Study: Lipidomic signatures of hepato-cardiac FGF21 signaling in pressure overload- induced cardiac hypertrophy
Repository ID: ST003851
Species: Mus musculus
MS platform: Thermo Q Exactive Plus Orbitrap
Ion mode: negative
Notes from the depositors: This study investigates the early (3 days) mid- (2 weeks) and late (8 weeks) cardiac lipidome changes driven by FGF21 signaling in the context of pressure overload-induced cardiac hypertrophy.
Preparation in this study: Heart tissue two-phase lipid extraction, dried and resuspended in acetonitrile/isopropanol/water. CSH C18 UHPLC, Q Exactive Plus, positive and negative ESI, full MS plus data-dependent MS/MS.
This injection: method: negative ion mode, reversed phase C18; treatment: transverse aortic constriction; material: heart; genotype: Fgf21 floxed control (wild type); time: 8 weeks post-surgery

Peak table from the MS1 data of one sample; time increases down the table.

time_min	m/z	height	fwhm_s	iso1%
7.42	495.029	6.7e4	26	-
7.42	235.145	6.0e4	29	-
7.43	242.823	3.1e5	19	-
7.43	336.856	3.1e5	25	-
7.43	258.901	1.9e5	24	-
7.43	511.040	8.4e4	26	-
7.43	747.617	7.9e4	15	-
7.43	302.865	7.3e4	20	-
7.43	212.997	6.5e4	23	-
7.44	245.824	2.3e5	25	-
7.44	861.594	1.1e5	20	-
7.44	304.866	8.4e4	23	-
7.44	938.449	6.1e4	6	-
7.46	836.546	3.0e5	14	59
7.46	334.855	2.2e5	19	-
7.46	338.858	1.3e5	17	-
7.46	762.566	1.0e5	21	-
7.46	197.002	7.3e4	36	-
7.47	201.858	2.4e5	29	-
7.47	248.826	2.2e5	16	-
7.47	333.857	2.1e5	25	-
7.47	198.863	1.1e5	25	-
7.47	565.049	7.5e4	24	-
7.47	868.598	7.1e4	9	-
7.47	243.953	5.9e4	13	-
7.49	297.147	6.4e4	30	-
7.49	332.998	6.1e4	16	-
7.49	293.180	5.9e4	25	-
7.51	199.850	3.0e5	16	-
7.51	1207.769	1.3e5	8	63
7.51	593.043	7.1e4	21	-
7.51	265.010	6.0e4	30	-
7.51	298.996	5.7e4	27	-
7.53	216.853	9.6e4	18	-
7.53	840.621	8.6e4	28	-
7.53	247.824	7.5e4	19	-
7.53	202.856	7.0e4	20	-
7.53	215.845	6.4e4	11	-
7.54	212.910	9.0e4	18	-
7.54	323.014	8.2e4	32	-
7.54	763.541	5.8e4	9	-
7.55	198.903	1.2e5	9	-
7.55	243.906	1.0e5	15	-
7.55	183.916	8.4e4	13	-
7.55	387.027	7.2e4	31	-
7.55	433.012	6.9e4	55	-
7.56	245.895	1.8e5	9	-
7.56	752.524	1.8e5	8	43
7.56	875.566	1.3e5	8	57
7.56	913.454	9.1e4	14	45
7.56	217.878	7.0e4	9	-
7.56	240.911	6.9e4	13	-
7.57	172.097	3.8e5	71	-
7.57	218.129	6.0e4	31	-
7.57	230.988	6.0e4	4	-
7.59	826.562	2.7e5	13	-
7.59	244.897	2.4e5	11	-
7.59	763.513	1.5e5	5	-
7.59	200.850	7.1e4	15	-
7.59	194.988	6.0e4	19	-
7.60	178.858	1.2e5	6	-
7.60	353.025	6.9e4	28	-
7.60	307.002	6.0e4	24	-
7.61	341.004	9.0e4	56	-
7.61	342.856	8.4e4	15	-
7.61	227.907	7.2e4	10	-
7.61	327.180	6.3e4	32	-
7.61	226.909	5.8e4	8	-
7.61	778.540	5.7e4	7	-
7.67	798.545	3.2e5	10	77
7.67	843.593	2.2e5	55	-
7.67	160.885	1.8e5	60	-
7.68	801.549	2.2e5	14	-
7.68	341.858	9.2e4	10	-
7.68	672.498	8.6e4	9	-
7.68	192.988	8.5e4	31	-
7.68	339.008	8.5e4	34	-
7.68	742.633	7.3e4	29	-
7.68	162.887	6.7e4	28	-
7.68	479.034	6.1e4	25	-
7.68	575.053	6.0e4	8	-
7.69	229.009	8.4e4	40	-
7.69	169.007	5.9e4	14	-
7.69	176.997	5.9e4	19	-
7.69	363.009	5.9e4	10	-
7.70	241.010	8.5e4	21	-
7.70	403.021	6.7e4	18	-
7.70	253.119	6.2e4	33	-
7.70	401.043	6.0e4	24	-
7.71	291.007	1.1e5	41	-
7.71	913.582	1.1e5	9	81
7.71	283.001	9.8e4	30	-
7.71	279.171	7.9e4	33	-
7.71	451.039	7.6e4	18	-
7.71	315.008	6.8e4	64	-
7.71	182.986	6.3e4	30	-
7.73	219.878	2.2e5	32	-
7.73	842.592	1.6e5	7	-
7.73	236.930	1.6e5	51	-
7.73	872.446	1.2e5	5	-
